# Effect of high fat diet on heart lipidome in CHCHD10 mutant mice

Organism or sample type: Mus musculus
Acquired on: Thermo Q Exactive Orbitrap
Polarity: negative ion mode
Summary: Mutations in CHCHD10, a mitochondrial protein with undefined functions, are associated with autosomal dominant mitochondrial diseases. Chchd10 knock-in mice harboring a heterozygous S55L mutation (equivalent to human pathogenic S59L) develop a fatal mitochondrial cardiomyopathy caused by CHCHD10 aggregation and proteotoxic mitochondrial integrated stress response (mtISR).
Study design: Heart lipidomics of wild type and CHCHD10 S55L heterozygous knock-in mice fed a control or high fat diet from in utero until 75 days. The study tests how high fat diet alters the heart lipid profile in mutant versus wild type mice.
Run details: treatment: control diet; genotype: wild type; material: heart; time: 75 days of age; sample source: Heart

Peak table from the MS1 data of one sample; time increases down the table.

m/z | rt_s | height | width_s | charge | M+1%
1532.1052 | 1097 | 4.2e5 | 10 | 1 | 106
765.5670 | 1097 | 3.3e5 | 6 | - | -
803.9884 | 1097 | 3.1e5 | 9 | 1 | 48
1278.0590 | 1097 | 2.6e5 | 6 | - | -
928.5928 | 1097 | 2.0e5 | 6 | - | -
1598.1380 | 1097 | 1.9e5 | 8 | - | -
1555.1296 | 1097 | 1.6e5 | 6 | - | -
201.2720 | 1097 | 9.8e4 | 8 | - | -
1558.1201 | 1098 | 7.2e5 | 8 | 1 | 82
804.6773 | 1098 | 5.3e5 | 11 | 2 | 55
1336.1201 | 1098 | 3.1e5 | 7 | - | -
888.5361 | 1098 | 2.8e5 | 10 | - | -
777.5543 | 1098 | 1.3e5 | 7 | - | -
1385.1306 | 1099 | 3.2e5 | 7 | - | -
701.5135 | 1099 | 2.9e5 | 9 | - | -
809.5910 | 1099 | 2.2e5 | 10 | - | -
207.2573 | 1099 | 1.9e5 | 8 | - | -
568.4940 | 1100 | 5.6e5 | 8 | 1 | 36
1165.9897 | 1100 | 2.0e5 | 9 | - | -
913.5826 | 1102 | 5.7e5 | 10 | 1 | 63
213.9015 | 1102 | 4.5e5 | 9 | - | -
853.9504 | 1102 | 3.7e5 | 10 | 2 | 131
771.5727 | 1102 | 3.4e5 | 10 | - | -
984.5501 | 1102 | 2.9e5 | 7 | - | -
856.2597 | 1102 | 2.3e5 | 7 | - | -
215.0096 | 1102 | 2.3e5 | 14 | - | -
892.6085 | 1104 | 6.9e5 | 10 | 1 | 44
864.6115 | 1104 | 4.8e5 | 14 | 1 | 57
938.5533 | 1104 | 3.5e5 | 7 | - | -
870.5806 | 1104 | 3.1e5 | 10 | - | -
1281.7357 | 1105 | 5.6e5 | 13 | 1 | 65
728.5248 | 1105 | 4.3e5 | 13 | - | -
598.5053 | 1105 | 2.6e5 | 5 | - | -
205.4102 | 1105 | 2.2e5 | 6 | - | -
948.5944 | 1106 | 3.0e5 | 6 | - | -
977.6242 | 1107 | 5.2e5 | 5 | - | -
1521.1363 | 1107 | 4.3e5 | 7 | 1 | 84
473.2824 | 1107 | 1.1e5 | 10 | - | -
789.9758 | 1108 | 5.0e5 | 6 | - | -
827.6295 | 1108 | 2.8e5 | 7 | - | -
1366.9767 | 1108 | 2.4e5 | 9 | - | -
1547.1524 | 1109 | 7.3e5 | 10 | 1 | 102
1490.0606 | 1109 | 6.7e5 | 9 | 1 | 131
1587.1000 | 1109 | 6.0e5 | 9 | - | -
888.5143 | 1109 | 4.2e5 | 11 | - | -
1524.0991 | 1109 | 3.9e5 | 7 | - | -
875.5118 | 1109 | 2.9e5 | 21 | - | -
920.4973 | 1110 | 4.3e5 | 14 | 1 | 63
1559.0890 | 1110 | 4.2e5 | 6 | - | -
786.5452 | 1110 | 4.1e5 | 9 | - | -
327.2325 | 1110 | 3.2e5 | 7 | - | -
904.6013 | 1110 | 2.5e5 | 13 | - | -
1553.0748 | 1112 | 5.0e5 | 6 | 1 | 63
790.9460 | 1112 | 4.9e5 | 11 | - | -
1580.0818 | 1113 | 7.1e5 | 5 | 1 | 102
874.5015 | 1113 | 7.1e5 | 11 | - | -
1525.1006 | 1113 | 4.6e5 | 7 | - | -
790.3350 | 1113 | 2.9e5 | 9 | - | -
1516.0744 | 1114 | 5.4e5 | 8 | 1 | 83
865.5779 | 1114 | 4.0e5 | 15 | - | -
1558.0888 | 1114 | 3.6e5 | 13 | - | -
885.5513 | 1114 | 3.4e5 | 6 | - | -
752.5482 | 1114 | 3.0e5 | 7 | - | -
977.4710 | 1114 | 2.7e5 | 10 | - | -
812.5451 | 1114 | 2.3e5 | 16 | - | -
1567.0874 | 1115 | 4.1e5 | 8 | 1 | 102
283.2638 | 1117 | 1.7e5 | 15 | - | -
814.5969 | 1117 | 1.4e5 | 10 | - | -
888.5668 | 1118 | 1.3e5 | 13 | - | -
863.5658 | 1118 | 1.2e5 | 15 | - | -
207.6505 | 1120 | 3.4e5 | 10 | - | -
1561.1380 | 1120 | 2.9e5 | 11 | 1 | 60
831.6614 | 1120 | 2.9e5 | 7 | - | -
1574.1406 | 1120 | 2.7e5 | 7 | - | -
756.6352 | 1120 | 2.3e5 | 6 | - | -
915.5607 | 1120 | 2.1e5 | 9 | - | -
207.9013 | 1120 | 1.7e5 | 9 | - | -
202.5512 | 1120 | 1.7e5 | 8 | - | -
930.5860 | 1120 | 1.5e5 | 9 | - | -
813.5850 | 1120 | 1.3e5 | 6 | - | -
453.2868 | 1120 | 7.7e4 | 8 | - | -
814.5596 | 1121 | 5.9e5 | 25 | 1 | 50
1590.1642 | 1121 | 2.5e5 | 10 | 1 | 110
643.5268 | 1121 | 1.3e5 | 9 | - | -
294.1787 | 1121 | 1.1e5 | 6 | - | -
837.5849 | 1121 | 9.8e4 | 8 | - | -
960.5528 | 1122 | 2.1e5 | 10 | 1 | 48
924.5904 | 1122 | 1.2e5 | 7 | - | -
874.5810 | 1122 | 1.1e5 | 9 | - | -
1540.0733 | 1123 | 6.9e5 | 10 | 1 | 99
906.5871 | 1123 | 6.8e5 | 9 | 1 | 49
1277.8116 | 1123 | 3.1e5 | 10 | 1 | 85
1560.1344 | 1123 | 2.3e5 | 9 | - | -
914.5558 | 1123 | 2.2e5 | 10 | - | -
842.5918 | 1123 | 1.6e5 | 7 | - | -
835.6081 | 1123 | 1.2e5 | 7 | - | -
960.5942 | 1123 | 1.1e5 | 6 | - | -
762.5086 | 1123 | 1.1e5 | 8 | - | -
820.5982 | 1123 | 8.6e4 | 10 | - | -
920.6016 | 1124 | 4.3e5 | 9 | 1 | 68
800.5594 | 1124 | 3.8e5 | 9 | - | -
763.5480 | 1124 | 2.5e5 | 10 | - | -
709.5506 | 1124 | 2.3e5 | 13 | - | -
687.5442 | 1124 | 1.9e5 | 7 | - | -
1257.7357 | 1124 | 1.9e5 | 9 | 1 | 69
701.5327 | 1124 | 1.4e5 | 8 | - | -
1564.1462 | 1124 | 1.3e5 | 6 | 1 | 91
772.5771 | 1124 | 1.2e5 | 8 | - | -
249.9778 | 1124 | 1.1e5 | 15 | - | -
796.5797 | 1124 | 1.0e5 | 8 | - | -
935.6143 | 1124 | 9.1e4 | 5 | - | -
935.4667 | 1124 | 9.1e4 | 9 | - | -
946.5789 | 1125 | 1.6e5 | 8 | - | -
872.5647 | 1125 | 1.6e5 | 8 | - | -
297.1528 | 1125 | 1.3e5 | 14 | - | -
833.5074 | 1125 | 1.2e5 | 6 | - | -
848.4965 | 1125 | 8.7e4 | 6 | - | -
726.5424 | 1126 | 3.6e5 | 8 | 1 | 35
593.5332 | 1126 | 2.6e5 | 9 | - | -
811.5273 | 1126 | 2.4e5 | 9 | - | -
1498.0639 | 1126 | 2.0e5 | 5 | 1 | 85
565.5104 | 1126 | 1.7e5 | 10 | - | -
832.4918 | 1126 | 1.4e5 | 5 | - | -
966.5683 | 1126 | 1.3e5 | 8 | - | -
1503.1181 | 1126 | 1.2e5 | 6 | 1 | 78
926.5131 | 1126 | 1.2e5 | 10 | - | -
379.2685 | 1126 | 1.0e5 | 6 | - | -
1566.9664 | 1126 | 1.0e5 | 10 | - | -
786.5456 | 1128 | 6.1e5 | 9 | 1 | 56
846.5718 | 1128 | 3.1e5 | 23 | - | -
789.6112 | 1128 | 2.8e5 | 8 | - | -
784.5124 | 1128 | 2.6e5 | 7 | - | -
810.5295 | 1128 | 2.6e5 | 15 | - | -
840.5739 | 1128 | 2.4e5 | 21 | - | -
842.5307 | 1128 | 2.3e5 | 7 | 1 | 50
1508.0698 | 1128 | 2.1e5 | 5 | - | -
634.8820 | 1128 | 1.3e5 | 14 | - | -
690.0065 | 1128 | 1.2e5 | 5 | - | -
411.3847 | 1128 | 7.6e4 | 6 | - | -
231.9314 | 1129 | 2.5e5 | 8 | - | -
853.6465 | 1129 | 1.7e5 | 17 | - | -
1493.0762 | 1129 | 1.5e5 | 6 | - | -
236.1051 | 1129 | 1.1e5 | 9 | - | -
890.6273 | 1129 | 9.8e4 | 6 | - | -
850.5969 | 1129 | 7.6e4 | 10 | - | -
1207.7200 | 1130 | 4.3e5 | 16 | 1 | 71
1544.0945 | 1130 | 3.0e5 | 9 | - | -
473.2822 | 1130 | 1.2e5 | 16 | - | -
827.6253 | 1130 | 9.7e4 | 10 | - | -
1542.0853 | 1131 | 5.0e5 | 20 | - | -
850.5005 | 1131 | 3.7e5 | 16 | - | -
953.6222 | 1131 | 3.7e5 | 15 | - | -
326.1874 | 1131 | 6.9e4 | 8 | - | -
1556.0650 | 1132 | 5.8e5 | 13 | 1 | 93
1526.1146 | 1132 | 4.1e5 | 9 | 1 | 79
1586.1449 | 1132 | 2.7e5 | 9 | - | -
767.1041 | 1133 | 6.3e5 | 6 | 2 | 152
821.5884 | 1133 | 6.2e5 | 10 | 1 | 33
896.4975 | 1133 | 4.4e5 | 15 | 1 | 56
953.4743 | 1133 | 2.5e5 | 16 | - | -
216.2165 | 1133 | 1.9e5 | 11 | - | -
216.2111 | 1133 | 1.7e5 | 9 | - | -
695.9949 | 1133 | 1.5e5 | 5 | - | -
582.5098 | 1133 | 6.8e4 | 5 | - | -
767.4486 | 1135 | 4.9e5 | 11 | - | -
954.6256 | 1135 | 2.1e5 | 11 | - | -
864.5158 | 1136 | 2.9e5 | 15 | - | -
767.6569 | 1136 | 2.4e5 | 9 | - | -
1512.0878 | 1136 | 2.2e5 | 5 | - | -
215.4633 | 1136 | 6.7e4 | 10 | - | -
1510.0869 | 1137 | 4.7e5 | 8 | - | -
303.2328 | 1137 | 2.0e5 | 5 | - | -
283.2638 | 1137 | 1.9e5 | 8 | - | -
215.4675 | 1137 | 6.9e4 | 11 | - | -
220.4055 | 1137 | 6.0e4 | 9 | - | -
804.5484 | 1138 | 5.5e5 | 6 | - | -
915.5973 | 1138 | 3.7e5 | 9 | - | -
1165.9891 | 1138 | 2.4e5 | 15 | - | -
1267.8240 | 1138 | 1.5e5 | 9 | - | -
205.1548 | 1138 | 5.6e4 | 9 | - | -
1540.1335 | 1139 | 3.1e5 | 9 | 1 | 86
220.1547 | 1139 | 1.4e5 | 10 | - | -
914.4725 | 1139 | 1.3e5 | 14 | - | -
897.5964 | 1140 | 6.8e5 | 16 | 1 | 45
880.5369 | 1140 | 3.4e5 | 5 | - | -
796.5824 | 1140 | 2.6e5 | 7 | - | -
772.5927 | 1140 | 1.8e5 | 9 | 1 | 66
1512.1547 | 1141 | 2.7e5 | 5 | - | -
902.5140 | 1141 | 1.6e5 | 18 | - | -
1266.9841 | 1141 | 1.4e5 | 31 | - | -
695.9944 | 1141 | 1.0e5 | 10 | - | -
826.5618 | 1141 | 1.0e5 | 8 | - | -
851.5131 | 1143 | 2.7e5 | 11 | 1 | 40
828.5744 | 1143 | 1.1e5 | 12 | - | -
761.5323 | 1143 | 9.7e4 | 10 | - | -
1591.1518 | 1143 | 8.5e4 | 6 | - | -
635.8828 | 1143 | 7.9e4 | 7 | - | -
906.5848 | 1143 | 7.7e4 | 6 | - | -
858.5279 | 1144 | 4.8e5 | 10 | - | -
1255.7167 | 1144 | 3.4e5 | 8 | 1 | 69
873.6000 | 1144 | 3.2e5 | 10 | - | -
1584.9376 | 1144 | 1.9e5 | 7 | 1 | 84
848.5827 | 1144 | 1.5e5 | 12 | - | -
861.5469 | 1144 | 1.4e5 | 7 | - | -
709.5520 | 1144 | 7.4e4 | 7 | - | -
894.6225 | 1145 | 3.2e5 | 10 | - | -
729.5898 | 1145 | 1.4e5 | 7 | - | -
1532.0692 | 1145 | 1.3e5 | 5 | - | -
850.5599 | 1145 | 1.1e5 | 9 | - | -
690.0058 | 1145 | 1.1e5 | 13 | - | -
1135.7112 | 1145 | 8.2e4 | 5 | - | -
923.5824 | 1145 | 7.9e4 | 5 | - | -
893.6091 | 1145 | 7.6e4 | 5 | - | -
1510.0865 | 1146 | 6.3e5 | 7 | 1 | 76
815.5999 | 1146 | 1.8e5 | 7 | - | -
826.4987 | 1146 | 1.5e5 | 6 | - | -
593.5326 | 1146 | 1.1e5 | 8 | - | -
565.5100 | 1146 | 8.6e4 | 5 | - | -
1555.1518 | 1147 | 1.6e5 | 5 | - | -
841.6452 | 1147 | 1.6e5 | 6 | - | -
852.5758 | 1147 | 1.1e5 | 12 | - | -
1486.0841 | 1148 | 6.4e5 | 6 | 1 | 77
1280.0528 | 1148 | 2.5e5 | 7 | 1 | 75
1284.7558 | 1148 | 2.0e5 | 15 | - | -
1545.0977 | 1149 | 3.7e5 | 9 | - | -
1541.0712 | 1149 | 2.4e5 | 10 | - | -
1560.1317 | 1149 | 1.9e5 | 8 | 1 | 114
481.3328 | 1149 | 7.5e4 | 7 | - | -
904.5057 | 1151 | 4.9e5 | 11 | - | -
567.5118 | 1151 | 2.7e5 | 9 | - | -
209.6800 | 1151 | 7.8e4 | 9 | - | -
1566.0894 | 1152 | 6.9e5 | 13 | 1 | 100
1576.1076 | 1152 | 4.4e5 | 9 | 1 | 150
961.6256 | 1152 | 3.5e5 | 10 | - | -
1494.1233 | 1152 | 2.8e5 | 7 | 1 | 114
219.0145 | 1152 | 2.5e5 | 106 | - | -
592.5293 | 1152 | 2.4e5 | 20 | - | -
922.4746 | 1152 | 2.1e5 | 10 | - | -
819.5335 | 1152 | 1.9e5 | 13 | - | -
774.9733 | 1152 | 1.8e5 | 11 | - | -
1572.0754 | 1153 | 7.0e5 | 9 | 1 | 85
1580.1064 | 1153 | 4.8e5 | 9 | 1 | 115
775.1034 | 1153 | 4.8e5 | 9 | 1 | 51
712.5279 | 1153 | 4.4e5 | 10 | 1 | 42
1522.1481 | 1153 | 3.5e5 | 6 | - | -
1556.1060 | 1153 | 3.2e5 | 9 | 1 | 93
874.4720 | 1153 | 2.2e5 | 8 | - | -
872.5198 | 1153 | 2.2e5 | 8 | - | -
1584.1309 | 1153 | 2.0e5 | 11 | 1 | 122
297.1527 | 1153 | 1.7e5 | 29 | - | -
1535.1158 | 1153 | 1.6e5 | 6 | - | -
210.3878 | 1153 | 1.6e5 | 10 | - | -
868.5492 | 1153 | 1.6e5 | 10 | - | -
696.4911 | 1153 | 1.5e5 | 8 | - | -
858.5056 | 1154 | 3.7e5 | 10 | - | -
961.4789 | 1154 | 2.9e5 | 11 | 1 | 62
1546.1772 | 1154 | 2.2e5 | 8 | 1 | 100
1540.0737 | 1154 | 2.2e5 | 10 | - | -
210.3828 | 1154 | 9.0e4 | 11 | - | -
1133.7068 | 1155 | 5.2e5 | 10 | 1 | 75
725.5297 | 1155 | 2.0e5 | 10 | - | -
1283.7508 | 1155 | 2.0e5 | 18 | - | -
888.5279 | 1155 | 1.8e5 | 10 | - | -
327.2329 | 1155 | 6.6e4 | 13 | - | -
840.5750 | 1156 | 5.1e5 | 13 | 1 | 41
818.5319 | 1156 | 3.8e5 | 11 | - | -
866.5892 | 1156 | 3.1e5 | 13 | 1 | 52
910.5231 | 1156 | 2.6e5 | 10 | - | -
1261.7566 | 1156 | 2.3e5 | 20 | - | -
905.5059 | 1156 | 2.1e5 | 8 | - | -
845.5431 | 1156 | 2.0e5 | 13 | - | -
859.5226 | 1158 | 4.2e5 | 20 | - | -
634.8805 | 1158 | 1.8e5 | 18 | - | -
1339.0724 | 1158 | 1.8e5 | 6 | - | -
932.6380 | 1158 | 1.6e5 | 6 | - | -
635.8806 | 1158 | 1.2e5 | 6 | - | -
850.5576 | 1158 | 1.1e5 | 17 | - | -
650.9513 | 1158 | 1.1e5 | 12 | - | -
866.6300 | 1159 | 4.1e5 | 12 | 1 | 56
676.5130 | 1159 | 2.5e5 | 6 | 1 | 32
894.6211 | 1159 | 1.7e5 | 9 | - | -
1338.0726 | 1159 | 1.3e5 | 5 | - | -
814.5951 | 1160 | 6.8e5 | 9 | 1 | 38
899.6123 | 1160 | 3.8e5 | 9 | 1 | 60
822.6032 | 1160 | 1.6e5 | 7 | - | -
630.5149 | 1160 | 1.0e5 | 7 | - | -
570.5114 | 1160 | 9.7e4 | 6 | - | -
632.8855 | 1160 | 8.6e4 | 6 | - | -
950.6087 | 1161 | 6.1e5 | 8 | 1 | 54
872.5936 | 1161 | 3.1e5 | 8 | 1 | 89
886.5517 | 1161 | 1.4e5 | 6 | - | -
816.5552 | 1161 | 1.1e5 | 17 | - | -
805.5828 | 1162 | 5.5e5 | 18 | - | -
562.5189 | 1162 | 2.7e5 | 8 | 1 | 55
976.6431 | 1162 | 2.6e5 | 8 | 1 | 64
1536.1003 | 1162 | 2.1e5 | 6 | 1 | 84
924.5975 | 1162 | 2.0e5 | 6 | - | -
1357.0849 | 1162 | 1.9e5 | 6 | - | -
1267.8167 | 1162 | 1.5e5 | 10 | - | -
764.5242 | 1162 | 1.4e5 | 10 | - | -
340.2029 | 1162 | 1.2e5 | 6 | - | -
701.5110 | 1162 | 9.6e4 | 7 | - | -
793.4981 | 1163 | 4.9e5 | 9 | - | -
792.6538 | 1163 | 4.8e5 | 12 | - | -
1265.8111 | 1163 | 4.7e5 | 12 | - | -
1560.0996 | 1163 | 4.4e5 | 12 | - | -
922.5129 | 1163 | 3.2e5 | 12 | - | -
792.6754 | 1163 | 2.4e5 | 9 | - | -
792.4143 | 1163 | 1.6e5 | 10 | - | -
1356.0827 | 1163 | 1.2e5 | 8 | - | -
793.1420 | 1164 | 2.6e5 | 12 | - | -
848.6194 | 1164 | 1.2e5 | 9 | - | -
979.4878 | 1166 | 1.9e5 | 8 | - | -
473.2826 | 1166 | 1.8e5 | 32 | 1 | 22
940.4849 | 1166 | 1.3e5 | 12 | - | -
862.5932 | 1166 | 5.9e4 | 10 | - | -
1571.1208 | 1167 | 6.9e5 | 12 | 1 | 51
762.5435 | 1167 | 6.2e5 | 12 | 1 | 48
1561.1041 | 1167 | 4.8e5 | 12 | 1 | 140
1266.8127 | 1167 | 3.9e5 | 12 | - | -
1584.0998 | 1167 | 3.5e5 | 12 | 1 | 95
928.5326 | 1167 | 2.5e5 | 12 | 1 | 61
1547.1179 | 1167 | 2.2e5 | 12 | - | -
923.5145 | 1167 | 2.2e5 | 12 | - | -
791.9517 | 1167 | 1.7e5 | 7 | - | -
979.6371 | 1167 | 1.6e5 | 9 | 1 | 70
221.1543 | 1167 | 1.0e5 | 12 | - | -
877.5290 | 1168 | 3.7e5 | 13 | 1 | 44
876.5176 | 1168 | 3.6e5 | 13 | - | -
890.5325 | 1168 | 2.4e5 | 12 | 1 | 46
850.5120 | 1168 | 1.4e5 | 10 | 1 | 83
906.5345 | 1168 | 1.1e5 | 7 | - | -
265.1476 | 1168 | 1.1e5 | 10 | - | -
892.4822 | 1168 | 9.9e4 | 5 | - | -
937.4808 | 1168 | 9.8e4 | 15 | - | -
828.5750 | 1168 | 8.2e4 | 3 | - | -
704.5242 | 1168 | 7.3e4 | 8 | - | -
836.5445 | 1169 | 5.0e5 | 8 | - | -
891.5976 | 1169 | 3.4e5 | 8 | 1 | 79
1281.8455 | 1169 | 1.7e5 | 9 | 1 | 100
858.5274 | 1169 | 1.7e5 | 16 | - | -
838.5568 | 1169 | 1.5e5 | 12 | - | -
695.9940 | 1169 | 1.4e5 | 16 | - | -
980.4924 | 1169 | 1.3e5 | 6 | - | -
664.3090 | 1169 | 9.5e4 | 3 | - | -
698.5124 | 1169 | 8.0e4 | 15 | - | -
633.8853 | 1169 | 7.7e4 | 18 | - | -
730.5394 | 1170 | 5.1e5 | 10 | 1 | 51
756.5543 | 1170 | 4.2e5 | 9 | 1 | 39
865.5780 | 1170 | 1.1e5 | 16 | - | -
249.9778 | 1170 | 9.9e4 | 8 | - | -
717.5282 | 1170 | 9.0e4 | 5 | - | -
312.1719 | 1170 | 9.0e4 | 6 | - | -
864.6117 | 1171 | 5.9e5 | 9 | 1 | 61
231.9316 | 1171 | 4.1e5 | 26 | - | -
890.5917 | 1171 | 1.7e5 | 9 | - | -
885.5476 | 1171 | 1.2e5 | 8 | - | -
1224.6930 | 1171 | 1.2e5 | 7 | - | -
848.5417 | 1171 | 1.1e5 | 3 | - | -
1494.0905 | 1171 | 1.0e5 | 8 | - | -
1548.1233 | 1171 | 9.6e4 | 6 | - | -
294.1789 | 1171 | 8.5e4 | 6 | - | -
1269.6876 | 1171 | 8.0e4 | 8 | - | -
299.2589 | 1171 | 6.1e4 | 7 | - | -
816.6115 | 1172 | 7.3e5 | 9 | 1 | 57
1520.1039 | 1172 | 1.9e5 | 6 | 1 | 108
667.5163 | 1172 | 8.4e4 | 5 | - | -
481.3326 | 1172 | 7.5e4 | 18 | - | -
736.5703 | 1174 | 3.5e5 | 10 | 1 | 51
1554.1435 | 1174 | 2.6e5 | 13 | 1 | 133
1186.8507 | 1174 | 2.3e5 | 7 | - | -
1526.0959 | 1174 | 1.9e5 | 7 | 1 | 91
296.4370 | 1174 | 1.8e5 | 8 | - | -
1452.0791 | 1174 | 1.8e5 | 10 | 1 | 112
768.5168 | 1174 | 1.3e5 | 7 | - | -
296.6878 | 1174 | 1.3e5 | 7 | - | -
602.8922 | 1174 | 1.2e5 | 10 | - | -
738.5442 | 1174 | 9.2e4 | 9 | - | -
1502.0945 | 1175 | 7.3e5 | 7 | 1 | 106
1512.1358 | 1175 | 5.1e5 | 7 | 1 | 98
1580.1620 | 1175 | 4.7e5 | 14 | 1 | 100
789.5623 | 1175 | 4.5e5 | 9 | - | -
1528.1099 | 1175 | 3.9e5 | 9 | 1 | 102
813.5404 | 1175 | 3.1e5 | 9 | - | -
746.5495 | 1175 | 2.3e5 | 8 | - | -
986.1701 | 1175 | 2.2e5 | 9 | 2 | 166
1223.6886 | 1175 | 1.6e5 | 8 | - | -
233.1542 | 1175 | 1.4e5 | 7 | - | -
592.3642 | 1175 | 1.1e5 | 7 | - | -
1532.1113 | 1175 | 1.1e5 | 6 | - | -
874.5782 | 1176 | 5.6e5 | 12 | 1 | 55
747.5732 | 1176 | 1.5e5 | 10 | - | -
798.5618 | 1176 | 1.4e5 | 7 | 1 | 62
1519.0955 | 1176 | 1.0e5 | 7 | - | -
1594.1975 | 1177 | 7.1e5 | 9 | 1 | 106
1381.8575 | 1177 | 3.1e5 | 10 | 1 | 77
1488.1381 | 1177 | 2.3e5 | 9 | 1 | 139
750.4546 | 1177 | 1.6e5 | 7 | - | -
890.5598 | 1177 | 1.2e5 | 12 | - | -
916.5711 | 1178 | 2.6e5 | 14 | - | -
